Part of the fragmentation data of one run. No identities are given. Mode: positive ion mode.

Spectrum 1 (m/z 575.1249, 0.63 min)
- BIG PEAKS: 307.0472, 137.0466
- MID-SIZE PEAKS: 391.8905, 388.9821, 328.0553, 308.0520, 306.9409, 306.0809, 271.9682, 268.9012, 216.9901, 175.0023, 174.0388, 159.0344, 140.9612, 138.0512, 112.1007, 92.0140, 85.0299
- SMALL PEAKS: 482.9469, 443.9702, 255.9733, 173.9274, 160.0287, 152.0423, 119.0323, 90.0523, 86.1012

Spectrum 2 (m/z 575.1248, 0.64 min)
- BIG PEAKS: 307.0441, 137.0469
- MID-SIZE PEAKS: 315.9823, 308.0518, 174.9981, 174.0367
- SMALL PEAKS: 372.0610, 358.8168, 343.9977, 327.1113, 309.0459, 306.0872, 286.0650, 282.0662, 272.9706, 256.9896, 231.0423, 225.9482, 223.0328, 218.0024, 210.9794, 208.9755, 176.9848, 172.9571, 148.0770, 138.0471, 136.0607, 130.0527

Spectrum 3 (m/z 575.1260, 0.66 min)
- BIG PEAKS: 307.0453
- MID-SIZE PEAKS: 308.0495, 175.0000, 174.0391, 137.0466
- SMALL PEAKS: 425.7874, 340.8280, 309.0465, 306.0830, 288.9389, 254.0330, 231.0500, 215.0647, 212.9803, 209.9833, 197.9845, 197.9450, 184.0153, 181.9799, 181.0133, 180.0367, 159.0267, 152.0470, 138.0521, 136.0707, 90.9474, 86.0943, 84.0426

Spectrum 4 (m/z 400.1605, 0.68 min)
- BIG PEAKS: 137.0472, 132.0788, 90.0563
- SMALL PEAKS: 398.2440, 296.1240, 251.0781, 244.9484, 133.0841, 126.9672, 123.0850, 119.0363, 110.0353, 104.1064, 87.0570

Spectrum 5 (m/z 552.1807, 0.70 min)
- BIG PEAKS: 152.0577
- MID-SIZE PEAKS: 153.0413, 137.0465
- SMALL PEAKS: 284.1028, 153.0594, 135.0329, 110.0366, 109.0514

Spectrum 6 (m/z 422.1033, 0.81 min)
- BIG PEAKS: 137.0471
- MID-SIZE PEAKS: 329.0439, 311.0356, 229.0271, 211.0115, 193.0043, 174.9942
- SMALL PEAKS: 406.0753, 364.0765, 348.0970, 330.0529, 312.0311, 224.0481, 218.0461, 213.0136, 208.9751, 202.0078, 179.0455, 170.9640, 150.0970, 132.0457, 122.0702, 119.0415, 117.0237, 86.0952, 85.0429, 84.0869, 84.0468

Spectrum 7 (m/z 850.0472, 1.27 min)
- BIG PEAKS: 808.0024
- MID-SIZE PEAKS: 809.0034, 675.9841, 655.9836, 254.9775, 247.9347, 245.9389, 155.9847
- SMALL PEAKS: 850.0414, 676.9853, 583.9669, 563.9755, 543.9634, 523.9429, 451.9481, 319.9320, 266.9329, 248.9125, 243.9485, 234.9688, 227.9361, 188.0585, 175.9859, 150.0582, 119.0078, 117.0544, 96.0270, 91.8937

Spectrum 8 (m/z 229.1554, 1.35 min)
- BIG PEAKS: 229.1576
- MID-SIZE PEAKS: 206.9483, 200.0928, 188.0747, 170.0847, 168.1043, 151.9953, 151.1165, 151.0812, 147.1109, 142.0882, 141.0285, 136.9351, 131.9729, 130.9839, 128.9502, 118.9467, 116.9466, 111.9665, 106.9645, 105.9363, 103.9686, 97.9732, 97.0907, 96.0555, 90.9477, 81.0737, 81.0342

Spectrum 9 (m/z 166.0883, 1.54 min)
- BIG PEAKS: 120.0819, 103.0539
- MID-SIZE PEAKS: 121.0843, 107.0447, 84.9594, 79.0527
- SMALL PEAKS: 150.0591, 141.9724, 135.9705, 131.0517, 128.9403, 125.1012, 121.0263, 120.1343, 109.0730, 108.9585, 108.0535, 106.0475, 105.0449, 104.0503, 96.0562, 91.0589

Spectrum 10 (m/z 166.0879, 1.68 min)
- BIG PEAKS: 120.0845, 102.9710, 84.9608
- MID-SIZE PEAKS: 154.0469, 123.0316, 121.0875, 106.0353, 105.0426, 103.0516, 94.0316, 79.0536
- SMALL PEAKS: 149.0448, 122.1422, 117.0204, 101.0698, 90.9491, 77.0372

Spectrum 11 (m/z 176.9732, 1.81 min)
- BIG PEAKS: 158.0641, 135.0041, 130.0636
- MID-SIZE PEAKS: 171.0250, 154.9464, 153.0137, 149.0153, 133.1025, 120.0792, 108.9839, 105.0692, 102.9760, 100.9405, 95.0484, 93.0673, 93.0195, 91.0542, 90.9473, 86.9929, 74.9753
- SMALL PEAKS: 158.1779, 124.0732, 119.0493, 116.9836

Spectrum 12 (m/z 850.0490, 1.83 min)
- BIG PEAKS: 808.0016
- MID-SIZE PEAKS: 850.0405, 809.0154, 675.9896, 431.9547, 337.9400, 254.9765, 245.9375
- SMALL PEAKS: 696.0125, 635.9749, 583.9589, 581.2838, 523.9581, 523.8809, 460.9929, 364.0627, 358.9304, 328.9702, 319.9432, 300.9268, 291.9372, 288.9732, 276.9748, 248.9172, 233.9805, 184.9788, 127.0437, 92.0313

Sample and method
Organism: Mus musculus
Instrument: maXis
Material: heart tissue
Health: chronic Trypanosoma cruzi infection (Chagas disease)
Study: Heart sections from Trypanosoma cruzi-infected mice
